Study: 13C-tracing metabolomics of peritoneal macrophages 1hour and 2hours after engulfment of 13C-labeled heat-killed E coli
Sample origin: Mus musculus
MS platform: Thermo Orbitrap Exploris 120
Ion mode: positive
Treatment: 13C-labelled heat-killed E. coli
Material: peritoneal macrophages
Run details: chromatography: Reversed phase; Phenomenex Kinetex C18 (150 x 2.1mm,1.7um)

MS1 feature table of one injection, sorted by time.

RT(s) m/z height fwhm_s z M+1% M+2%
152 816.641 7.5e4 3 - - -
152 443.807 7.5e4 2 2 64 -
152 441.330 6.4e4 2 - - -
152 378.321 1.6e5 2 - - -
152 558.403 1.5e5 6 2 55 -
152 560.881 7.5e4 2 2 81 -
153 538.868 1.0e5 3 - - -
153 254.248 9.5e4 3 - - -
153 536.390 1.8e5 4 2 54 -
153 514.377 1.7e5 4 2 51 -
153 456.405 1.2e5 4 1 40 -
153 217.105 5.7e4 56 - - -
154 101.035 3.5e5 4 - - -
154 355.284 6.3e4 1 - - -
154 576.466 4.6e5 4 1 30 -
154 522.356 3.9e5 5 1 25 -
154 778.538 8.2e4 12 - - -
154 495.343 6.5e4 3 - - -
154 309.326 6.0e4 10 - - -
154 733.558 4.0e5 33 - - -
154 790.573 2.7e5 20 1 59 -
154 294.939 1.5e5 18 - - -
154 492.364 1.5e5 4 - - -
154 544.338 1.4e5 4 1 33 -
154 861.618 8.0e4 18 - - -
154 569.364 7.3e4 5 - - -
154 218.920 5.9e4 16 - - -
154 531.408 1.1e6 4 1 31 6
154 754.537 4.3e5 23 1 49 -
154 688.521 1.3e5 2 - - -
154 362.926 8.6e4 16 - - -
155 801.553 1.4e5 4 1 38 -
155 429.261 2.5e5 2 1 26 -
155 644.495 1.3e5 2 - - -
155 452.337 7.6e4 2 - - -
155 202.135 2.8e5 1 - - -
155 407.278 1.3e5 3 - - -
156 600.469 1.9e5 2 1 35 -
156 353.121 1.1e5 2 - - -
156 172.115 8.1e4 2 - - -
156 556.442 2.6e5 2 1 44 -
156 561.398 9.1e4 1 - - -
156 336.326 8.4e4 2 - - -
156 376.318 7.6e4 2 - - -
157 516.855 1.2e5 2 2 40 -
157 517.371 1.0e5 2 - - -
157 576.332 8.8e5 2 1 42 8
157 548.301 8.7e5 2 1 40 7
157 553.256 7.2e5 2 1 37 -
157 531.274 6.2e5 2 1 39 9
157 512.416 3.3e5 2 1 32 -
157 599.312 1.3e5 2 1 38 -
157 427.246 1.0e5 2 - - -
157 170.092 8.9e4 2 - - -
157 661.349 6.2e4 1 - - -
157 110.071 1.1e6 2 1 5 -
157 101.071 8.2e5 2 - - -
157 111.092 8.1e5 2 - - -
157 99.092 3.7e5 2 - - -
157 142.098 1.6e5 8 - - -
157 115.087 1.5e5 2 - - -
157 139.098 1.3e5 8 - - -
157 574.317 1.2e5 2 - - -
157 494.842 1.1e5 3 - - -
157 119.082 8.9e4 3 - - -
157 569.230 8.1e4 2 - - -
157 468.390 3.0e5 2 1 33 -
157 316.230 2.9e5 2 1 19 -
157 473.345 1.9e5 2 - - -
157 492.866 8.2e4 2 - - -
157 728.590 5.7e4 3 - - -
158 424.363 3.3e5 2 1 25 -
158 429.319 3.3e5 2 1 21 -
158 385.293 4.6e5 2 1 21 -
158 380.337 3.6e5 2 1 19 -
158 470.351 1.7e5 2 2 42 -
158 763.509 1.3e5 11 - - -
158 363.310 1.2e5 1 - - -
158 472.828 1.1e5 1 2 52 -
158 220.156 9.1e4 5 - - -
158 408.368 5.9e4 2 - - -
158 112.520 1.9e5 10 - - -
158 448.337 7.8e4 2 - - -
158 784.487 6.0e4 13 - - -
159 341.266 4.3e5 2 1 17 -
159 336.311 1.9e5 2 - - -
159 586.310 1.5e5 6 - - -
159 319.284 1.4e5 2 - - -
159 311.164 1.1e5 2 - - -
159 520.328 9.2e4 6 - - -
159 450.815 7.8e4 3 - - -
159 757.580 6.2e4 9 - - -
159 110.522 1.2e5 6 - - -
159 374.303 7.8e4 3 - - -
159 364.342 7.0e4 2 - - -
159 352.321 5.9e4 2 - - -
159 280.263 6.7e5 4 1 19 -
159 684.563 6.0e4 2 - - -
160 111.092 9.2e5 5 1 7 -
160 112.087 8.5e5 5 - - -
160 153.113 8.4e5 5 1 7 -
160 163.098 5.8e5 6 - - -
160 151.098 4.7e5 6 - - -
160 167.129 4.7e5 5 - - -
160 155.129 4.0e5 5 - - -
160 165.113 4.0e5 6 - - -
160 99.092 3.8e5 1 - - -
160 113.107 3.6e5 5 - - -
160 138.103 3.4e5 5 - - -
160 140.118 3.2e5 1 - - -
160 169.145 3.1e5 2 - - -
160 152.118 3.0e5 1 - - -
160 149.082 2.9e5 6 - - -
160 114.103 2.7e5 1 - - -
160 194.140 2.6e5 2 - - -
160 161.082 2.5e5 2 - - -
160 192.124 2.3e5 3 - - -
160 181.145 2.2e5 2 - - -
160 154.134 2.1e5 3 - - -
160 179.093 2.1e5 6 - - -
160 177.113 2.0e5 3 - - -
160 178.109 1.9e5 3 - - -
160 150.103 1.8e5 3 - - -
160 190.109 1.6e5 4 - - -
160 208.156 1.6e5 2 - - -
160 206.140 1.6e5 4 - - -
160 196.156 1.6e5 3 - - -
160 166.134 1.5e5 2 - - -
160 233.151 1.1e5 2 - - -
160 193.145 1.1e5 2 - - -
160 202.109 1.0e5 5 - - -
160 235.167 8.9e4 6 - - -
160 188.093 8.9e4 8 - - -
160 183.160 8.7e4 5 - - -
160 210.171 8.3e4 4 - - -
160 195.160 8.3e4 2 - - -
160 169.108 7.5e4 7 - - -
160 182.140 7.4e4 6 - - -
160 171.160 7.4e4 9 - - -
160 218.140 7.3e4 9 - - -
160 247.167 7.1e4 6 - - -
160 221.151 7.0e4 7 - - -
160 156.113 6.5e4 5 - - -
160 207.160 6.4e4 6 - - -
160 219.135 6.4e4 11 - - -
160 183.124 6.3e4 6 - - -
160 234.171 5.8e4 4 - - -
160 179.129 2.7e5 2 - - -
160 125.107 2.0e5 3 - - -
160 101.108 2.0e5 4 - - -
160 180.124 1.9e5 4 - - -
160 70.065 1.6e5 2 - - -
160 142.134 1.5e5 3 - - -
160 204.124 1.1e5 4 - - -
160 160.074 1.0e5 8 - - -
160 164.118 9.9e4 2 - - -
160 191.129 9.5e4 7 - - -
160 222.171 9.3e4 2 - - -
160 176.093 8.9e4 4 - - -
160 119.082 8.6e4 3 - - -
160 156.150 8.4e4 9 - - -
160 130.134 8.2e4 5 - - -
160 139.123 8.2e4 9 - - -
160 127.123 8.0e4 2 - - -
160 249.182 7.2e4 2 - - -
160 618.247 7.0e4 6 - - -
160 129.102 6.3e4 8 - - -
160 168.150 6.0e4 6 - - -
160 498.346 2.6e5 7 - - -
160 533.280 1.6e5 2 1 43 -
160 812.616 8.6e4 12 - - -
160 189.113 7.3e4 5 - - -
160 176.106 5.9e4 5 - - -
160 300.290 3.0e5 2 - - -
160 297.240 2.7e5 2 - - -
160 98.014 6.6e4 24 - - -
160 114.092 5.8e4 30 - - -
160 452.314 5.7e4 5 - - -
161 759.588 1.4e5 8 - - -
161 110.522 1.1e5 2 - - -
161 121.064 6.4e4 8 - - -
161 740.523 1.1e6 13 1 49 -
161 101.035 4.6e5 6 - - -
161 107.061 1.7e5 2 - - -
161 125.071 1.5e5 6 - - -
161 360.257 7.5e4 1 - - -
161 726.538 6.4e4 4 - - -
161 101.071 7.8e5 6 - - -
161 762.505 2.6e5 14 - - -
161 115.050 2.0e5 6 - - -
161 129.066 1.9e5 4 - - -
161 84.064 1.1e5 6 - - -
161 361.167 8.2e4 2 - - -
161 407.277 6.9e4 4 - - -
161 126.066 6.0e4 5 - - -
162 112.520 1.7e5 1 - - -
162 427.246 5.9e4 2 - - -
162 640.536 6.0e4 2 - - -
163 742.529 1.5e5 11 - - -
163 658.511 9.6e4 6 - - -
